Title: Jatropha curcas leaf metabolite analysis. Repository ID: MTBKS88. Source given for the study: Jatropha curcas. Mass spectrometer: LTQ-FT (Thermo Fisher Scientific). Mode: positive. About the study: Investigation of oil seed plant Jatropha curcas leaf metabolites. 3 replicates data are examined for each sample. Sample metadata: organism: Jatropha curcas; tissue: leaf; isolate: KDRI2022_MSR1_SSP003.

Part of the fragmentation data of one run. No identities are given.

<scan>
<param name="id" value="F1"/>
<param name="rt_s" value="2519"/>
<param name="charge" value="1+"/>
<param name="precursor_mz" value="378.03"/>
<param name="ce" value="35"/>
<Mz>309.96</Mz>
<RelativeIntensity>100</RelativeIntensity>
</scan>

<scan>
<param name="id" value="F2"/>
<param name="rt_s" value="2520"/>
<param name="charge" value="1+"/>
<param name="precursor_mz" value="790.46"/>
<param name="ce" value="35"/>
<Mz>267.22 421.31 423.32 435.35 439.34 453.29 495.47 541.30 553.62 557.58 559.36 575.48 577.22 591.34 593.14 658.24 659.49 721.67 737.44 740.21 771.74 772.64</Mz>
<RelativeIntensity>46 79 36 39 86 44 33 64 65 69 100 69 29 30 32 31 29 34 42 59 67 41</RelativeIntensity>
</scan>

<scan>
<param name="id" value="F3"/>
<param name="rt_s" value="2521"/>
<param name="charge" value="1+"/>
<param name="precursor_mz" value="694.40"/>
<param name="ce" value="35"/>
<Mz>243.27 261.31 299.23 335.35 353.20 374.73 384.17 435.32 469.21 481.32 497.23 514.10 514.78 560.34 582.17 609.22 648.08 659.31 662.25 675.58 676.63 678.36</Mz>
<RelativeIntensity>5 11 4 13 46 6 4 4 4 9 100 9 34 3 4 8 3 63 11 9 27 4</RelativeIntensity>
</scan>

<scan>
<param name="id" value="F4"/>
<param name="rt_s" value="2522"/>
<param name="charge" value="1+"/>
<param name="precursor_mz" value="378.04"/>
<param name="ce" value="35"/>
<Mz>309.96</Mz>
<RelativeIntensity>100</RelativeIntensity>
</scan>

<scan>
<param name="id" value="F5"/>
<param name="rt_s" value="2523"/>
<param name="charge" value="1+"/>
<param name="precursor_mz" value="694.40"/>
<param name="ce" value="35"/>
<Mz>243.21 261.14 305.22 311.08 318.27 353.15 380.54 386.08 442.95 453.27 454.35 467.92 482.31 497.32 514.67 562.26 626.21 634.55 647.03 659.23 662.21 676.41</Mz>
<RelativeIntensity>8 26 6 8 11 62 11 7 7 8 19 9 7 100 62 9 10 6 8 91 24 39</RelativeIntensity>
</scan>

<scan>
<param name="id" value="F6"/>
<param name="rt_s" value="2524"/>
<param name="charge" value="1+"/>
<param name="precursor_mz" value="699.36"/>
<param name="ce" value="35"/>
<Mz>347.11 365.21 421.26 537.33 538.44</Mz>
<RelativeIntensity>2 5 3 100 10</RelativeIntensity>
</scan>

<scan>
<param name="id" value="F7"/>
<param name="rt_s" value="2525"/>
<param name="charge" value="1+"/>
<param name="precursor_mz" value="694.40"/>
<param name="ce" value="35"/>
<Mz>261.30 275.16 335.51 353.34 358.83 451.56 454.38 465.25 469.05 497.20 513.75 515.21 540.25 613.05 648.03 659.29 662.14 667.27 672.70 676.87 677.47 685.52</Mz>
<RelativeIntensity>20 21 45 67 33 17 18 24 45 100 34 25 35 33 21 49 20 27 33 33 23 22</RelativeIntensity>
</scan>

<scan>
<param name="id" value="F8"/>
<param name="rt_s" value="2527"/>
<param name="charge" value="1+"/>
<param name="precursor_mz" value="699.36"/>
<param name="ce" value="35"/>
<Mz>365.14 421.18 537.34 538.39</Mz>
<RelativeIntensity>4 2 100 8</RelativeIntensity>
</scan>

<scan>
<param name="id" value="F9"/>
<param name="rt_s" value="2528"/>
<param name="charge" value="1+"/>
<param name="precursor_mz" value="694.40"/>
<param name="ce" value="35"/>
<Mz>243.26 250.25 261.21 309.16 335.46 353.19 356.42 391.28 453.23 454.23 467.37 469.68 481.51 482.36 496.70 497.35 514.74 525.32 635.57 659.21 676.59 680.00</Mz>
<RelativeIntensity>21 11 53 7 14 64 8 8 11 28 27 11 19 20 15 100 26 8 8 72 20 8</RelativeIntensity>
</scan>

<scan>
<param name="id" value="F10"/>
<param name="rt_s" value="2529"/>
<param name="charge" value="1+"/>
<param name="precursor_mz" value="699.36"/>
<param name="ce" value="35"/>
<Mz>347.17 365.17 421.26 537.34 538.36</Mz>
<RelativeIntensity>2 6 3 100 8</RelativeIntensity>
</scan>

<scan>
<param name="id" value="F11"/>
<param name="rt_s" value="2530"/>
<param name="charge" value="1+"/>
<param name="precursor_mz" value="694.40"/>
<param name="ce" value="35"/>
<Mz>239.36 240.39 261.28 277.37 335.41 353.20 453.24 467.26 481.21 497.35 513.90 514.89 533.29 553.49 583.32 609.53 616.75 657.08 659.27 662.03 675.94 676.91</Mz>
<RelativeIntensity>6 7 12 6 26 46 9 8 11 100 10 45 6 8 8 8 5 5 64 16 7 16</RelativeIntensity>
</scan>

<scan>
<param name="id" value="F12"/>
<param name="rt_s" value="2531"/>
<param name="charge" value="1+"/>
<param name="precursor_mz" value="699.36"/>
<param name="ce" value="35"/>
<Mz>365.17 421.26 537.34 538.33</Mz>
<RelativeIntensity>4 3 100 9</RelativeIntensity>
</scan>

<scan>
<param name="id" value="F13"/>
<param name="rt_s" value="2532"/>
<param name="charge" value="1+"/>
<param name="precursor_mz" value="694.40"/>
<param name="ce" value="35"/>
<Mz>243.41 261.30 335.25 353.26 391.74 453.25 479.25 481.46 482.73 497.20 514.03 514.89 551.19 596.63 609.37 625.03 651.50 656.28 659.17 662.33 676.13 676.78</Mz>
<RelativeIntensity>10 10 22 85 4 6 4 6 5 100 16 31 6 5 31 6 6 8 69 10 14 18</RelativeIntensity>
</scan>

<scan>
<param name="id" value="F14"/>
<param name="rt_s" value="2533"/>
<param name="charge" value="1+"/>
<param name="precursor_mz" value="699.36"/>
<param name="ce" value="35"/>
<Mz>365.17 421.20 537.33 538.33</Mz>
<RelativeIntensity>5 3 100 7</RelativeIntensity>
</scan>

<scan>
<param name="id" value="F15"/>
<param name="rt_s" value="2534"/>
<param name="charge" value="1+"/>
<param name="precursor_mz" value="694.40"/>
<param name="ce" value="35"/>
<Mz>243.28 253.22 261.08 281.86 301.41 335.40 353.17 417.64 439.20 453.24 454.41 497.29 514.09 514.90 546.60 596.01 609.14 626.54 631.04 659.11 662.10 676.66</Mz>
<RelativeIntensity>10 7 19 10 5 22 60 5 5 9 10 100 21 19 6 6 22 15 12 81 25 13</RelativeIntensity>
</scan>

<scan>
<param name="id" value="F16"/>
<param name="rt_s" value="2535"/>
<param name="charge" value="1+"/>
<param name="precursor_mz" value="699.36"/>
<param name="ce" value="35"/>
<Mz>365.20 421.18 537.34 538.45</Mz>
<RelativeIntensity>4 2 100 9</RelativeIntensity>
</scan>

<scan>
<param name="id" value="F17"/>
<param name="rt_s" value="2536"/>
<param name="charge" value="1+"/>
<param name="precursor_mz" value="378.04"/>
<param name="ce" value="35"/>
<Mz>309.98</Mz>
<RelativeIntensity>100</RelativeIntensity>
</scan>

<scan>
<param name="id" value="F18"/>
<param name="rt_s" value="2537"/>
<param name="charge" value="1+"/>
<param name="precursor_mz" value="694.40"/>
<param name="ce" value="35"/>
<Mz>261.54 335.34 353.27 354.35 385.24 422.52 454.41 469.28 482.33 497.18 514.80 540.80 581.37 609.42 625.50 626.43 629.78 631.10 659.14 662.20 676.51 684.67</Mz>
<RelativeIntensity>6 19 38 8 7 8 6 10 9 41 14 8 6 100 7 22 23 6 30 60 33 6</RelativeIntensity>
</scan>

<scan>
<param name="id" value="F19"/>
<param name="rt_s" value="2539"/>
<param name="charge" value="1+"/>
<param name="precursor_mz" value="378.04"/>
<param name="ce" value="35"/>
<Mz>309.96</Mz>
<RelativeIntensity>100</RelativeIntensity>
</scan>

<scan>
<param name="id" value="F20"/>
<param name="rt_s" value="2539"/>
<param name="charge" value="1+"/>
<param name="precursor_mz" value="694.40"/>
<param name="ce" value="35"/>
<Mz>261.19 335.28 353.29 385.36 469.32 471.19 497.20 514.80 533.59 554.88 557.93 596.37 609.35 626.18 631.24 640.39 648.07 659.18 662.07 665.99 676.54 677.41</Mz>
<RelativeIntensity>9 10 44 11 10 20 39 23 9 12 19 19 100 29 15 15 12 26 50 23 42 14</RelativeIntensity>
</scan>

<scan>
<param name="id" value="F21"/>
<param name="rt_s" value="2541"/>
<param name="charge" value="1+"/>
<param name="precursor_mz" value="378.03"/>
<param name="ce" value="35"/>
<Mz>309.95</Mz>
<RelativeIntensity>100</RelativeIntensity>
</scan>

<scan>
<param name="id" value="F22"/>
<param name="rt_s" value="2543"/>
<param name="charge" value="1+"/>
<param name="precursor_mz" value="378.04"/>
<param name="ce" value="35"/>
<Mz>309.95</Mz>
<RelativeIntensity>100</RelativeIntensity>
</scan>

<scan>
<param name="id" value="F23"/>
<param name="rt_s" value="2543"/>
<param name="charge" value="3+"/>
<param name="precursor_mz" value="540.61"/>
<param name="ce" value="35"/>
<Mz>327.19 379.22 392.81 404.64 441.88 481.97 482.62 490.28 491.28 492.77 495.22 497.99 509.62 513.19 522.41 523.26 525.46 531.43 679.72 736.38 738.01 1358.80</Mz>
<RelativeIntensity>17 9 7 8 11 12 7 7 19 7 11 5 23 10 12 20 15 15 19 100 7 6</RelativeIntensity>
</scan>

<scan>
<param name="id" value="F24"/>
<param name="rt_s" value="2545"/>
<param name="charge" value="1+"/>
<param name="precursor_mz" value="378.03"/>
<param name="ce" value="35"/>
<Mz>309.97</Mz>
<RelativeIntensity>100</RelativeIntensity>
</scan>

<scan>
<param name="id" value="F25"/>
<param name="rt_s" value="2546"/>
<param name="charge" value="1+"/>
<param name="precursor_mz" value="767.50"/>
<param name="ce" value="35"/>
<Mz>609.27 636.32 654.30 721.50 722.35 731.41 739.33 749.36</Mz>
<RelativeIntensity>2 5 7 3 4 6 6 100</RelativeIntensity>
</scan>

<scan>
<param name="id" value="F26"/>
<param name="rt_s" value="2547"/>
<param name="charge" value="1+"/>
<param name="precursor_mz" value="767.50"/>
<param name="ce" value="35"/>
<Mz>609.28 636.34 654.36 722.28 731.42 739.39 749.39</Mz>
<RelativeIntensity>2 5 7 4 6 7 100</RelativeIntensity>
</scan>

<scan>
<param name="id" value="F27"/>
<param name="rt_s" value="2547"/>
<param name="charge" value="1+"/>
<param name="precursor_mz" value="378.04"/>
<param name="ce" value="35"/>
<Mz>309.99</Mz>
<RelativeIntensity>100</RelativeIntensity>
</scan>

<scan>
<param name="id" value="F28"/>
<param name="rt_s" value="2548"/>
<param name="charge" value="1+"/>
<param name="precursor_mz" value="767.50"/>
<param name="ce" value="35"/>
<Mz>609.29 636.37 654.33 721.41 722.34 731.41 739.42 749.39</Mz>
<RelativeIntensity>3 5 7 2 4 6 7 100</RelativeIntensity>
</scan>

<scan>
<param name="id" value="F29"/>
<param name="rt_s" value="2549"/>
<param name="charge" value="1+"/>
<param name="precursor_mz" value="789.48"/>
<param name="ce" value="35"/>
<Mz>648.51 717.50 718.52 727.48 728.62 745.48 746.49 761.50 762.53 771.48 772.48</Mz>
<RelativeIntensity>2 13 3 8 2 100 21 37 8 34 8</RelativeIntensity>
</scan>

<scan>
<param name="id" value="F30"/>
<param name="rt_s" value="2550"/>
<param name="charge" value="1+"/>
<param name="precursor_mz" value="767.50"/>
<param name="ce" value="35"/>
<Mz>609.30 636.37 654.30 721.48 722.35 731.45 739.34 749.34</Mz>
<RelativeIntensity>3 5 7 3 4 6 7 100</RelativeIntensity>
</scan>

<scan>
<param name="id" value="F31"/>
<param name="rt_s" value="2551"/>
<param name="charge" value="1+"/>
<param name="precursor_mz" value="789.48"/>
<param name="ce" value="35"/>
<Mz>648.43 717.53 718.51 727.46 743.57 745.48 746.49 761.48 762.57 771.43 772.49</Mz>
<RelativeIntensity>2 12 3 9 2 100 19 37 9 34 7</RelativeIntensity>
</scan>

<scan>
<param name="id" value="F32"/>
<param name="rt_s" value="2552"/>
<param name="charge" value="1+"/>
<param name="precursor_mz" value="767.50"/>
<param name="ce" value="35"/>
<Mz>609.25 636.31 654.40 721.48 722.37 731.43 739.33 749.39</Mz>
<RelativeIntensity>3 5 7 3 4 7 7 100</RelativeIntensity>
</scan>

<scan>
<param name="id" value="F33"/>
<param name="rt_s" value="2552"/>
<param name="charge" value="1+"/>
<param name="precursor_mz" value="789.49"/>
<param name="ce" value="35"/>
<Mz>648.48 717.53 718.51 727.50 743.55 745.47 746.47 761.51 762.58 771.50 772.54</Mz>
<RelativeIntensity>2 12 3 9 2 100 20 35 7 34 8</RelativeIntensity>
</scan>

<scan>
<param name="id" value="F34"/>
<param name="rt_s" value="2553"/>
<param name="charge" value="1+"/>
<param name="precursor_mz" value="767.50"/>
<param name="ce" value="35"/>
<Mz>609.32 636.29 654.40 721.49 722.38 731.45 739.31 749.36</Mz>
<RelativeIntensity>2 5 7 3 4 6 7 100</RelativeIntensity>
</scan>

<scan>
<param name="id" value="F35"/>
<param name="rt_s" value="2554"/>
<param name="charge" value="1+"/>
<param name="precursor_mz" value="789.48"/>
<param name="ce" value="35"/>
<Mz>648.46 717.51 718.44 727.48 728.62 743.55 745.47 746.50 761.52 762.52 771.51 772.52</Mz>
<RelativeIntensity>2 13 3 8 2 3 100 22 39 9 35 8</RelativeIntensity>
</scan>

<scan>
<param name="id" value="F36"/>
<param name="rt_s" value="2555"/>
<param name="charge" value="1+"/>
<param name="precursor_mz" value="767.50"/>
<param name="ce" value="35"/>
<Mz>636.32 654.26 721.33 722.32 731.44 739.35 749.39</Mz>
<RelativeIntensity>5 8 2 4 7 7 100</RelativeIntensity>
</scan>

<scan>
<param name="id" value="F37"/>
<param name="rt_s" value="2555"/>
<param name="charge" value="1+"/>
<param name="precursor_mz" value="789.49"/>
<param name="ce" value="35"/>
<Mz>648.46 717.46 718.48 727.51 743.52 745.49 746.48 761.51 762.51 771.51 772.55</Mz>
<RelativeIntensity>2 15 3 8 2 100 22 37 8 33 7</RelativeIntensity>
</scan>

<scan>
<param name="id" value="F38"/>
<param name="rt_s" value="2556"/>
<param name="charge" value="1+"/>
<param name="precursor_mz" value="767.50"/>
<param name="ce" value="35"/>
<Mz>609.31 636.41 654.32 721.37 722.29 731.41 739.35 749.39</Mz>
<RelativeIntensity>2 5 6 2 4 6 7 100</RelativeIntensity>
</scan>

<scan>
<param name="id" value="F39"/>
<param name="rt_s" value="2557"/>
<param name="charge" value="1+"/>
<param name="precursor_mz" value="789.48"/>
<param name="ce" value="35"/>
<Mz>648.42 717.51 718.47 727.49 743.55 745.49 746.48 761.50 762.51 771.51 772.48</Mz>
<RelativeIntensity>3 13 3 9 2 100 19 38 7 35 7</RelativeIntensity>
</scan>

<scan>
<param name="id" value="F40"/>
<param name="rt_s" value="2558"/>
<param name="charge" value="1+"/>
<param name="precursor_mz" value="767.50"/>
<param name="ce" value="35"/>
<Mz>609.33 636.39 654.30 721.49 722.36 731.43 739.36 749.39</Mz>
<RelativeIntensity>2 5 7 3 4 7 7 100</RelativeIntensity>
</scan>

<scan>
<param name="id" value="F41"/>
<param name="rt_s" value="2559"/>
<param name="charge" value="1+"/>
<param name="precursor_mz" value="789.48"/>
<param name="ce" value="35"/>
<Mz>648.43 717.40 718.47 727.51 728.69 745.46 746.48 761.49 762.58 771.46 772.50</Mz>
<RelativeIntensity>2 14 3 8 2 100 23 38 8 34 8</RelativeIntensity>
</scan>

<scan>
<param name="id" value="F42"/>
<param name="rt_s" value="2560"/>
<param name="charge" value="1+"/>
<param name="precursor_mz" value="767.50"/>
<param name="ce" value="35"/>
<Mz>609.33 636.32 654.31 721.36 722.33 731.43 739.31 749.37</Mz>
<RelativeIntensity>3 5 7 2 4 7 8 100</RelativeIntensity>
</scan>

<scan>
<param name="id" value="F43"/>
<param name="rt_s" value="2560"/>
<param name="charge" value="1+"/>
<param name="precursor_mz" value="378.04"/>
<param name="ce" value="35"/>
<Mz>309.96</Mz>
<RelativeIntensity>100</RelativeIntensity>
</scan>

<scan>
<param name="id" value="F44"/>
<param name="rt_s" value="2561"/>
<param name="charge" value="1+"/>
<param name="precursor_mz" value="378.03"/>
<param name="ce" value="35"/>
<Mz>310.00</Mz>
<RelativeIntensity>100</RelativeIntensity>
</scan>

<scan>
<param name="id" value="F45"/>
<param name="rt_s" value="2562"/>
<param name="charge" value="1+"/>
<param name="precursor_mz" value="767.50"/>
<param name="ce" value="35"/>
<Mz>609.33 636.38 654.32 721.32 722.28 731.42 739.33 749.37</Mz>
<RelativeIntensity>2 5 7 2 4 6 7 100</RelativeIntensity>
</scan>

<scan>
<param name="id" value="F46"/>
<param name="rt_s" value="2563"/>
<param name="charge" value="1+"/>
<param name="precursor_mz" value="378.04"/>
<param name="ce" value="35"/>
<Mz>309.99</Mz>
<RelativeIntensity>100</RelativeIntensity>
</scan>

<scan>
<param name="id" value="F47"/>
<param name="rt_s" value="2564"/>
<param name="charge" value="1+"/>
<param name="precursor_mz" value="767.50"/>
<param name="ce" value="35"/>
<Mz>609.30 636.33 654.34 721.50 722.36 723.32 731.39 739.43 749.38</Mz>
<RelativeIntensity>2 5 7 3 4 2 6 7 100</RelativeIntensity>
</scan>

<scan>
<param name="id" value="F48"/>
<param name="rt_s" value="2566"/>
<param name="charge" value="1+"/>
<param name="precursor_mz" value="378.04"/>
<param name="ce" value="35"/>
<Mz>309.95</Mz>
<RelativeIntensity>100</RelativeIntensity>
</scan>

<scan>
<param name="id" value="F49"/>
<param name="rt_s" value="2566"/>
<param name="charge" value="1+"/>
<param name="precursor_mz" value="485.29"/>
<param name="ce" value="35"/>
<Mz>283.39 313.30 317.29 331.07 346.78 349.06 372.31 415.84 417.00 427.39 429.35 431.52 436.24 439.11 444.02 453.28 461.82 464.84 467.15 468.02 476.02 477.10</Mz>
<RelativeIntensity>14 32 20 14 23 30 36 12 58 24 12 22 66 79 64 30 27 33 100 22 16 25</RelativeIntensity>
</scan>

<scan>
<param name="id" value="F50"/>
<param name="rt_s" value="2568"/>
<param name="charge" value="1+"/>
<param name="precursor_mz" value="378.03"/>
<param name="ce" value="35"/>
<Mz>309.96</Mz>
<RelativeIntensity>100</RelativeIntensity>
</scan>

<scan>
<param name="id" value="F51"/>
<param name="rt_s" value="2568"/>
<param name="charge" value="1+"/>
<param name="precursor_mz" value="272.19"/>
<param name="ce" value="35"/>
<Mz>159.23 161.54 165.99 171.13 177.28 179.30 206.10 215.28 216.11 228.77 230.27 236.05 237.23 242.35 243.33 244.19 249.18 250.96 254.27 256.10</Mz>
<RelativeIntensity>26 25 61 30 19 19 18 42 100 63 77 37 44 25 30 82 10 23 97 35</RelativeIntensity>
</scan>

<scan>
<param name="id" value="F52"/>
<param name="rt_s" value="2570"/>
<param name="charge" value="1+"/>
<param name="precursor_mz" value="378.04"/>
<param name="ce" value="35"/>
<Mz>309.99</Mz>
<RelativeIntensity>100</RelativeIntensity>
</scan>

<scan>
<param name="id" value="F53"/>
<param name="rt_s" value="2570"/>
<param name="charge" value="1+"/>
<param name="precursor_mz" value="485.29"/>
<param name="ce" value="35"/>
<Mz>198.99 313.30 356.12 373.19 380.82 393.54 399.88 416.91 427.41 439.18 440.98 441.92 443.86 445.61 447.87 449.26 453.25 461.05 466.57 467.19 476.40 485.17</Mz>
<RelativeIntensity>7 37 5 9 9 8 6 28 5 100 6 8 53 5 12 27 9 7 6 80 8 8</RelativeIntensity>
</scan>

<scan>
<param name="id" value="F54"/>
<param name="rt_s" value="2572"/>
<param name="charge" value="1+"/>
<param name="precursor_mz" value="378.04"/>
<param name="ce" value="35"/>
<Mz>309.97</Mz>
<RelativeIntensity>100</RelativeIntensity>
</scan>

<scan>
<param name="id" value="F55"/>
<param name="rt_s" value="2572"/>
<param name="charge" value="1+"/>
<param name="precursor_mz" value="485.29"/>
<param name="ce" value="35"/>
<Mz>266.08 267.27 308.57 313.35 317.26 324.39 341.02 346.20 356.79 359.01 371.44 373.24 385.17 413.31 417.10 427.23 439.17 443.92 449.25 457.04 467.12 475.83</Mz>
<RelativeIntensity>6 5 5 10 5 5 4 6 6 5 12 9 8 4 70 10 100 25 4 6 28 9</RelativeIntensity>
</scan>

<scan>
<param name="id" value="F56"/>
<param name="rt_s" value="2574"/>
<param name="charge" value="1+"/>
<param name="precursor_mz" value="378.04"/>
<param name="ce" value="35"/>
<Mz>309.99</Mz>
<RelativeIntensity>100</RelativeIntensity>
</scan>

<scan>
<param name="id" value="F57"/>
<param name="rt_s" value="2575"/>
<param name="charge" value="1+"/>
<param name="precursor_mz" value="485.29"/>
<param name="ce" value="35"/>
<Mz>281.32 286.81 313.39 355.03 371.24 372.37 392.50 393.23 405.97 408.00 411.20 412.33 417.17 426.09 436.43 439.12 444.03 449.45 467.13 468.41 476.36</Mz>
<RelativeIntensity>3 4 12 3 18 5 4 3 3 4 6 2 91 2 5 100 20 3 14 3 6</RelativeIntensity>
</scan>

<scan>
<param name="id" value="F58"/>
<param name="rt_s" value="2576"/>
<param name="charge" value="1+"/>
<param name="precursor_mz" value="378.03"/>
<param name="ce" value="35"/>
<Mz>309.96</Mz>
<RelativeIntensity>100</RelativeIntensity>
</scan>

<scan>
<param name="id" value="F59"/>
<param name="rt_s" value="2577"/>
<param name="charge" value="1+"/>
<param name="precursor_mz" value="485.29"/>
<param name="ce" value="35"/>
<Mz>297.40 313.44 355.31 357.19 371.17 417.14 417.81 421.59 425.30 439.18 441.18 444.04 449.25 455.59 465.18 467.18 476.40</Mz>
<RelativeIntensity>2 6 3 2 8 68 2 4 3 100 3 14 4 2 5 10 3</RelativeIntensity>
</scan>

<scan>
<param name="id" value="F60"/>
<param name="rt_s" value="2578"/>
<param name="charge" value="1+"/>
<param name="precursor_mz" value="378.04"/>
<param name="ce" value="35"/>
<Mz>309.96</Mz>
<RelativeIntensity>100</RelativeIntensity>
</scan>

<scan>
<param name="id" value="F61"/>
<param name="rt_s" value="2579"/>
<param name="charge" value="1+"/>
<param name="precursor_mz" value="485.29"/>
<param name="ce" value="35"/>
<Mz>239.05 259.10 274.86 286.94 313.25 317.07 349.38 359.49 369.19 371.20 385.53 417.24 439.15 441.28 444.03 449.29 456.99 458.07 461.60 467.10 468.11 468.83</Mz>
<RelativeIntensity>3 3 3 4 11 3 4 3 4 10 4 75 100 5 20 3 3 3 4 21 3 2</RelativeIntensity>
</scan>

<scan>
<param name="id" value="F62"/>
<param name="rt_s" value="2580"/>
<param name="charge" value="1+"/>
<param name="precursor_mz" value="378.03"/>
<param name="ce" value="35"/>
<Mz>309.95</Mz>
<RelativeIntensity>100</RelativeIntensity>
</scan>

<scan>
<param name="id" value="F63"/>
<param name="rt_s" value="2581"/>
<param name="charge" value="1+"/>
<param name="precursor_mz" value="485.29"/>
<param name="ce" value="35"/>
<Mz>268.34 309.21 313.35 317.34 331.27 334.93 336.28 341.17 355.01 371.19 372.15 387.01 404.99 417.23 439.16 441.15 442.20 443.96 449.15 465.59 467.10 469.11</Mz>
<RelativeIntensity>2 4 9 4 3 2 4 9 2 12 4 3 3 72 100 3 3 30 6 2 20 3</RelativeIntensity>
</scan>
